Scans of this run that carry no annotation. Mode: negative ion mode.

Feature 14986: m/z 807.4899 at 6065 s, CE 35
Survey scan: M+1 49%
25-100%: 761.4261	762.3118	789.7394 | 5-25%: 368.3315	402.2435	416.3516	473.3738	484.2303	485.1753	495.4762	554.4630	590.7978	592.1172	620.4487	657.7499	670.2484	671.3704	731.6198	735.6735	745.5569	758.7244	790.8066

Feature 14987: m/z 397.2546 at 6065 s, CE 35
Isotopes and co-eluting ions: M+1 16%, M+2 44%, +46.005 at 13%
25-100%: 325.3915	343.3464	353.3011	379.3185 | 5-25%: 131.0721	299.3393	351.3824	355.1659	359.2500	367.7293	369.3475 | 0-5%: 139.0845	316.9869	337.0143	380.2624

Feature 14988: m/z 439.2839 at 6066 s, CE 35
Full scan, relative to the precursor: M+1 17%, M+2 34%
25-100%: 395.3624	421.4169 | 5-25%: 265.1988	295.1905	353.0787	393.2820	394.4347	403.3857	409.7349	420.4167 | 0-5%: 385.0456	392.3068	412.4246	433.4587

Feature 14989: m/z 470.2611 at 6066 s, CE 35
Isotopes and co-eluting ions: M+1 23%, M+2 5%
25-100%: 426.2378	451.4390	452.3187 | 5-25%: 453.3495 | 0-5%: 410.3793	455.2228

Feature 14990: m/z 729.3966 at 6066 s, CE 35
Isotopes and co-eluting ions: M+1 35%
25-100%: 685.4827

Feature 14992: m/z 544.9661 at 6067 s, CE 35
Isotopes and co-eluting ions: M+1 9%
25-100%: 481.0294 | 5-25%: 499.3527	500.3347	516.3843 | 0-5%: 501.3012	527.3922

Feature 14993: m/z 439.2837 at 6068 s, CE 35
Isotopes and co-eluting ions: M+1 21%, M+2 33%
25-100%: 395.3028	421.3942 | 5-25%: 151.0858	200.9897	255.2302	277.2116	321.3657	331.1695	367.2718	369.1512	377.3540	403.1993	420.3206 | 0-5%: 381.4656	385.4427	423.2282

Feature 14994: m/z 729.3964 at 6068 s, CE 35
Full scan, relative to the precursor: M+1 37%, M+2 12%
25-100%: 685.5808

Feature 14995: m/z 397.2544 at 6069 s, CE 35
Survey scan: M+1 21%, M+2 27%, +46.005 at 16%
25-100%: 325.3294	339.2330	343.4056	353.3042	361.2434	379.3176 | 5-25%: 195.0792	196.9575	279.1904	317.3418	327.2910	351.3966	354.3522	355.2813	358.9529	377.3362	378.2451	380.2286

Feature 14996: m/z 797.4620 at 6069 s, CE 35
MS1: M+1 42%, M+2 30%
25-100%: 750.7803	751.6613 | 5-25%: 253.1925	275.1830	518.9260	555.4641	652.1505	715.4379	729.5923	753.6237	761.3586	769.8749	779.6852 | 0-5%: 231.2131	249.2908	293.3137	431.4404	485.5334	661.6606	672.7115	736.2415

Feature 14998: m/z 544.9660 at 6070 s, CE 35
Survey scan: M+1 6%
25-100%: 481.0211 | 5-25%: 500.3035	501.4587	516.2668	526.6617	527.5122

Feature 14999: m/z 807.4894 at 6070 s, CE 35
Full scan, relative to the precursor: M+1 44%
25-100%: 256.1882	479.3698	495.5084	499.4217	556.4863	559.3548	652.6160	655.9158	751.1803	759.9357	760.7084	762.6050	763.2748	765.2342	777.4253	790.4803	791.4328 | 5-25%: 355.2959	586.6164	653.6212	773.2424	792.1567

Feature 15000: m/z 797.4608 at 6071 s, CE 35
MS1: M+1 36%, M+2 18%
25-100%: 750.5495	751.6429 | 5-25%: 249.1791	275.1492	511.2148	715.3998	733.0654	748.7043	753.6114	767.2793	779.5790 | 0-5%: 396.8468	401.4247	485.1691	604.6131	714.5687	733.7167	761.5793

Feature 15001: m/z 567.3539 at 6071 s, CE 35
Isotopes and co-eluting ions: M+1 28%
25-100%: 549.4770 | 5-25%: 319.2976	421.4588	467.1203	469.9356	495.3906	505.1393	505.9501	507.1690	507.9274	522.3804	535.2407 | 0-5%: 533.6520

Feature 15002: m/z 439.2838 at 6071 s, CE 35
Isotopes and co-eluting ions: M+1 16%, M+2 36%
25-100%: 377.4621	395.4270	421.4024 | 5-25%: 174.9803	340.8472	363.6703	365.3667	367.3821	381.2813	394.7841	403.3135	409.3518	419.4629	422.2303	423.7113 | 0-5%: 209.0711	375.2581	406.6745

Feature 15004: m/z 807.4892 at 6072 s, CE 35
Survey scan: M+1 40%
25-100%: 745.3382	763.1474	791.2227 | 5-25%: 384.9134	419.0942	480.8405	551.4225	556.0630	573.4186	617.7477	643.7908	694.5834	733.7264	735.6004	749.7789	763.8983	765.7304	767.6912	773.0189	773.7790	776.4983	792.0086

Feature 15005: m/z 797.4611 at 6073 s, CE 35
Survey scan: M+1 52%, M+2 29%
25-100%: 249.2379	750.5973	751.6425 | 5-25%: 275.1527	293.3285	466.1208	511.1567	592.5459	713.2874	731.0907	748.6133	753.2380	761.0324	778.8829 | 0-5%: 413.2949	484.9624	525.3383	529.1594	541.5079	735.4304	765.7643	779.7761

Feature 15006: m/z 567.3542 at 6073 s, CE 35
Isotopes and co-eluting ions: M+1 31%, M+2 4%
25-100%: 507.3754	549.3957 | 5-25%: 277.3311	329.2373	339.8472	343.3219	391.4108	393.9175	401.3876	442.9759	465.7370	493.5801	503.0050	521.5225	523.6420	533.6614	548.2694 | 0-5%: 293.0581	531.6064

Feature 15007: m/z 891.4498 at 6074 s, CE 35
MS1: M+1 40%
25-100%: 598.4547	609.6469	637.6851	669.3351	724.1301	726.8502	743.5718	744.5674	745.6625	775.8767	844.3333	845.2006	859.4418	872.7116	873.6450 | 5-25%: 580.5417	749.8564	828.1616	837.5981	846.6718	855.6490	861.1548

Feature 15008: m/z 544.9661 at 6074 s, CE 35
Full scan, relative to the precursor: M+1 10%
25-100%: 481.1120	516.3808 | 5-25%: 426.0254	499.1429	500.3519	501.5934	503.5068	508.2056	526.3708	527.3566 | 0-5%: 498.5211	529.3438

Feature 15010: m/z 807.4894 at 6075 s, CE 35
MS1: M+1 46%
25-100%: 737.2221	763.3797	765.5195	774.7510	790.8884	791.8610 | 5-25%: 478.4060	479.3788	528.0940	529.3431	560.4938	577.3598	599.7827	623.0443	656.7256	720.5446	733.2238	735.8710	766.5379	772.4580	794.2758	795.1964

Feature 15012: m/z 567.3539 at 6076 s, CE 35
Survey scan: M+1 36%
25-100%: 507.5512	523.5057	548.7549	549.6277 | 5-25%: 225.1164	250.2027	281.1057	281.9653	381.3163	383.3384	413.4398	427.3143	437.3425	439.2479	460.6584	463.4728	479.5349	482.3989	509.5571	520.7652	522.3840	533.5405

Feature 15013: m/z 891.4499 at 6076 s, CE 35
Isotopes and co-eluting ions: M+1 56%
25-100%: 560.3489	657.1505	689.5816	742.4387	744.5532	745.8113	758.0524	772.2865	802.7140	807.4933	844.7327	845.6050	847.8657	848.6354	872.1399	873.6077	875.8983 | 5-25%: 829.3388	830.7435	836.8107	850.3296	855.3106

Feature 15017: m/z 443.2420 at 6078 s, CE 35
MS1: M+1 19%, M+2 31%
25-100%: 381.1122	388.4114	427.3405 | 5-25%: 171.1262	277.2337	327.2319	335.4175	343.3968	355.1511	387.3735	389.4084	390.3130	399.0665	401.3536	407.4751	408.3556	409.4084	415.4934	417.5131	418.1733	437.2008 | 0-5%: 321.1301

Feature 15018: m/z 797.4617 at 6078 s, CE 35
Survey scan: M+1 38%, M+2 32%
25-100%: 249.2709	485.4378	740.4918	751.7681	752.5373 | 5-25%: 255.1917	276.3419	293.2057	381.6991	395.3371	405.7634	454.2669	486.3834	530.0157	724.4391	736.3875	742.4482	754.7078	760.9495	762.3962	766.4324	780.4557

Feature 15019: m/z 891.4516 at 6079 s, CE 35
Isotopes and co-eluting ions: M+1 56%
25-100%: 289.0296	535.5845	591.2781	637.6068	744.8088	745.8500	757.3084	762.0687	807.1650	839.6286	844.6461	847.6042	848.8604	854.4202	872.8268	873.6542	875.6713	877.2496 | 5-25%: 554.7130	567.1313	719.0557	780.5621

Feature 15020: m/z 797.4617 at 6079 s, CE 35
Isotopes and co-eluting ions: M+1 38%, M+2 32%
25-100%: 249.2435	258.3197	275.1705	312.2787	460.9582	485.1446	487.5955	505.4059	507.3840	510.9572	548.3452	647.3151	727.6266	735.6966	737.1000	745.4984	749.1260	752.9343	753.6808	762.0244	781.0920	782.4553

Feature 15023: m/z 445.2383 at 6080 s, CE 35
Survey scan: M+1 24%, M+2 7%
25-100%: 381.1101 | 5-25%: 371.1397	399.4258	400.9674	401.6752	407.4381	408.4064	409.4345	417.1111	427.3737	439.3891 | 0-5%: 275.1862	327.3652	373.0767	415.4574	437.0520

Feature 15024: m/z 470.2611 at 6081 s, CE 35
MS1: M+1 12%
25-100%: 426.3983	452.3114 | 5-25%: 425.7679	451.3181

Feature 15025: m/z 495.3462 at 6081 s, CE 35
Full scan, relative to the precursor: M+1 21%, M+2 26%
25-100%: 431.0067	477.5108 | 5-25%: 433.5027	449.2950	451.4455	478.8120	479.5188	480.4500 | 0-5%: 315.3057

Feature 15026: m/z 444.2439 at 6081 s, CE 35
25-100%: 387.4174	388.3794	389.3896	399.3608	425.4582 | 5-25%: 178.0161	185.1489	251.9505	268.2686	277.2641	302.3604	337.3436	338.3617	359.3182	371.0527	397.0371	398.2931	400.2658	407.6639	426.4910	427.3217	429.4288

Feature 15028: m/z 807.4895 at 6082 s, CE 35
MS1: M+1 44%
25-100%: 760.5033	761.4416 | 5-25%: 441.4239	476.9891	478.3461	485.0958	733.4396	750.0263	759.8631	762.7850	779.0909	788.7798	789.5700 | 0-5%: 511.3777	537.5378	673.7455	677.0270	734.1678	734.7870	746.5350	748.6461

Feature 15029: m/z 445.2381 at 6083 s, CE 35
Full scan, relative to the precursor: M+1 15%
25-100%: 381.1029 | 5-25%: 355.2097	373.2677	383.3138	388.4121	389.4670	398.7816	399.8654	401.0453	407.3724	408.4874	409.2800	426.2609	427.5229 | 0-5%: 171.2215	204.8974	224.9976	313.2678	417.2184	430.2795

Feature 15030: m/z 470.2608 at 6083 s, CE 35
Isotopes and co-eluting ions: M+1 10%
25-100%: 426.2247	451.3678	452.3208 | 5-25%: 453.4738	456.4195 | 0-5%: 407.4713

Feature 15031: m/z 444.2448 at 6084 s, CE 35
25-100%: 387.3950	388.3306	389.4607	399.2724	401.2945	407.3612	408.4792	425.4048 | 5-25%: 253.3128	273.2222	295.3182	351.0764	384.3538	397.4193	398.2558	400.2383	412.2668	416.1245	417.4686	427.5232	429.1099	439.2555

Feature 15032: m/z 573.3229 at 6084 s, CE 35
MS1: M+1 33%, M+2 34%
25-100%: 519.4561

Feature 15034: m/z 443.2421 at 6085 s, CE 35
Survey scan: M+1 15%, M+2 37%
25-100%: 371.2390	387.3339	407.3383	424.5018	425.2836 | 5-25%: 175.8947	181.1077	183.2330	201.1069	205.0635	237.2442	275.2177	292.9231	315.2130	328.3979	337.2812	353.2301	381.7675	389.4567	398.3028	427.4858	434.2232

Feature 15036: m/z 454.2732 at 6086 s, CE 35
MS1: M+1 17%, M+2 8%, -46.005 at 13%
25-100%: 408.3576 | 5-25%: 407.4181

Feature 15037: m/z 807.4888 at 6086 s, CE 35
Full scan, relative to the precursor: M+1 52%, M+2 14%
25-100%: 760.4597	761.3934 | 5-25%: 461.4193	501.5893	544.3986	763.3185	779.5087	789.9930 | 0-5%: 506.6584	558.7733	605.4399	729.6558	743.4653	745.0450	766.3867

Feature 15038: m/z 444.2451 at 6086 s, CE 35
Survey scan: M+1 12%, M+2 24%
25-100%: 387.2828	408.4229	425.4155 | 5-25%: 205.1018	229.2886	233.2881	236.1517	244.0682	293.0446	295.2874	311.3356	338.2142	357.0212	371.2255	388.4257	389.4312	399.3949	400.3875	411.1106	426.9027	429.3715	437.0081

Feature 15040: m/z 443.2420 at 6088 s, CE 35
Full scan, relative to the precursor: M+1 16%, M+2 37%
25-100%: 387.4354	399.3226	407.2812	424.9489 | 5-25%: 146.9039	255.1015	259.0998	283.3535	293.1053	335.3120	351.3849	357.3253	371.1149	380.2879	381.4423	385.3994	388.2115	397.3205	398.1811	405.4720	424.1778	427.3395

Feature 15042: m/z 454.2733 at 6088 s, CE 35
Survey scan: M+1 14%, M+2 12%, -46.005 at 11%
25-100%: 408.3376 | 5-25%: 407.3403	436.0704

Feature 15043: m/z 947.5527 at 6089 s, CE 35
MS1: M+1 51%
25-100%: 801.5440 | 5-25%: 505.5123	515.4441	533.2688	929.6343 | 0-5%: 431.4277	459.4283

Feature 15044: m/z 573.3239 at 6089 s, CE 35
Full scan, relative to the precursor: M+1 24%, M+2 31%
25-100%: 519.4639 | 5-25%: 529.1504

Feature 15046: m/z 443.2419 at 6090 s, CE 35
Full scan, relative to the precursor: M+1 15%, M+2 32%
25-100%: 353.2965	387.3062	398.2736	399.3287	407.4151	425.2817 | 5-25%: 206.9599	253.2844	293.2363	295.3285	308.0257	317.1732	323.0261	328.7595	337.1303	348.3213	371.4471	381.3775	389.3697	396.1607	401.3256	426.1301

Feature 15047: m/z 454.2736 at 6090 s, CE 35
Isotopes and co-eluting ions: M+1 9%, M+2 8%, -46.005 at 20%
25-100%: 407.4499	408.4105 | 5-25%: 435.4904

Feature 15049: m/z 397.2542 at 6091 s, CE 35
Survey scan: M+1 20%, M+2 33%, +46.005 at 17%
25-100%: 325.3138	335.2806	343.3876	351.3127	353.2415	379.2907 | 5-25%: 279.1622	280.2333	280.9847	313.2557	323.3543	339.3214	361.2506 | 0-5%: 311.3870	377.4216

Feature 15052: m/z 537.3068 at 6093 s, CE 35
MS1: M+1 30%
25-100%: 519.4034	521.3350 | 5-25%: 267.2289	275.2567	283.1002	309.2641	389.8880	431.3814	451.1466	453.1644	457.3224	465.5070	469.4227	475.5179	477.7773	491.5859	493.0646	493.7143	499.1852	503.3561	522.4622 | 0-5%: 466.8810

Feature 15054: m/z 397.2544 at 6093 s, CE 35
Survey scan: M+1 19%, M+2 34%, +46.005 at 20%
25-100%: 325.3751	343.3174	353.3940	379.4040 | 5-25%: 295.3199	313.2325	335.4146	339.4164	355.4079	359.2425	361.2793	377.4283	389.3596 | 0-5%: 227.1482	338.4046

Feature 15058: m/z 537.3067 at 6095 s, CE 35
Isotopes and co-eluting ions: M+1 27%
25-100%: 493.4438	519.3835	521.3621 | 5-25%: 266.9165	283.0908	387.3145	448.5193	451.2731	469.3508	475.7908	479.4775	483.3426	491.4724	492.5763	501.4539	509.4341	517.3812	518.3210 | 0-5%: 400.0605	502.2033	505.6019	520.1259

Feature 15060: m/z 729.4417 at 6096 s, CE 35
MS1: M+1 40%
25-100%: 279.2680	685.5001 | 5-25%: 291.2474	405.2382	487.4388	682.8115	683.7015	697.5966	711.5991 | 0-5%: 467.3976

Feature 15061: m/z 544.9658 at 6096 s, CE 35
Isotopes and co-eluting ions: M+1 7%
25-100%: 481.1149 | 5-25%: 499.2921	500.3030	517.3896	526.3428	527.5444 | 0-5%: 503.7518	529.5373

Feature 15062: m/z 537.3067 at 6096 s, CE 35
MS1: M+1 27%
25-100%: 493.3439	519.8028	522.4932 | 5-25%: 297.6747	324.2566	419.1984	474.9973	475.6829	476.6588	480.4206	481.7339	494.1194	495.3217	501.3397	510.4350	521.2910 | 0-5%: 286.8349	500.3686	523.4254

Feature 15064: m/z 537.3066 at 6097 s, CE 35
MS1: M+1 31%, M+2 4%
25-100%: 283.0860	475.6984	519.2206	521.4819 | 5-25%: 200.9185	391.4800	395.6717	417.3953	418.8918	445.3457	447.3231	451.4929	453.3490	461.5656	491.0766	492.7689	493.8030	499.2088	501.6724	520.3832	522.5273	535.2299

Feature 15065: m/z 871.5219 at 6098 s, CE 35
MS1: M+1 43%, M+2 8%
25-100%: 505.4155	707.5723	725.5884	827.6044	852.5412	853.4858 | 5-25%: 461.5509	537.3652	561.3932	573.0344	581.3626	599.1609	600.2444	709.2570	757.5848	811.6195	825.3669	838.4916	854.3482 | 0-5%: 741.4205

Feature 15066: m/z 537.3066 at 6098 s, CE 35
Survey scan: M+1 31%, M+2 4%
25-100%: 475.7277	492.4344	493.3904	494.5291	519.5135	520.4673	522.4742 | 5-25%: 203.1812	251.2711	264.8211	284.2934	301.1346	451.3281	452.4626	458.4726	470.2266	476.9064	495.3946	521.3895	523.4881	532.7186	535.5084

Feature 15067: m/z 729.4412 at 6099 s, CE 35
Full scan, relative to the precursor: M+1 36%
25-100%: 685.5597 | 5-25%: 682.5074 | 0-5%: 487.3074

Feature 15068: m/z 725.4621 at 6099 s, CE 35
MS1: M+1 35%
25-100%: 579.5154	681.3735 | 5-25%: 285.2935	387.2892	388.4062	413.4515	431.2125	457.5114	706.7027	707.6676 | 0-5%: 315.1831	561.5781	635.9312

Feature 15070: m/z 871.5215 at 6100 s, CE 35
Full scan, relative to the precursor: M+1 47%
25-100%: 707.2300	707.8501	725.6467	827.5372	852.5346 | 5-25%: 417.3079	505.6984	598.6932	599.5065	600.4520	641.6064	783.2801	825.0253	853.5090	854.7177 | 0-5%: 589.5587

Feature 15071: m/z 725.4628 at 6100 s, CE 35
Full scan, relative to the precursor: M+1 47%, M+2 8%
25-100%: 579.4645 | 5-25%: 285.2756	388.2815	397.0558	413.4982	431.3463	457.3444	561.5692	639.5793	679.0477	681.4813	707.4504

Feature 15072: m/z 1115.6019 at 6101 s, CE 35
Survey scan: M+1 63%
25-100%: 647.8459	661.4961	663.8177	719.4705	892.8152	967.2482	1097.6182 | 5-25%: 531.2500	807.6843	861.3867	889.5483

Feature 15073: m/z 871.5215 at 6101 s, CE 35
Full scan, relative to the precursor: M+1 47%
25-100%: 707.6199	708.6398	725.4070	726.5010	827.6231	828.5659	853.6536 | 5-25%: 505.3636	506.4247	570.2507	600.1570	630.6234	798.8109	826.8110	854.5471 | 0-5%: 338.9600

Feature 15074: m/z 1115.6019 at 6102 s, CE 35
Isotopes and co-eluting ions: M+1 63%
25-100%: 353.3098	676.8929	786.3181	853.4882	1042.4980	1084.2329	1097.8475	1098.8798 | 5-25%: 378.0709	519.7913	526.6435	974.7283	1047.6912	1054.1221	1071.8411

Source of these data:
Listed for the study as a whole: Petroselinum crispum, blank sample
MS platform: LTQ-FT (Thermo Fisher Scientific)
Run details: treatment: cultivation shelf grown; organism: Petroselinum crispum; tissue: shoot; cultivar: Paramount
Title: LC-MS analysis of parsley
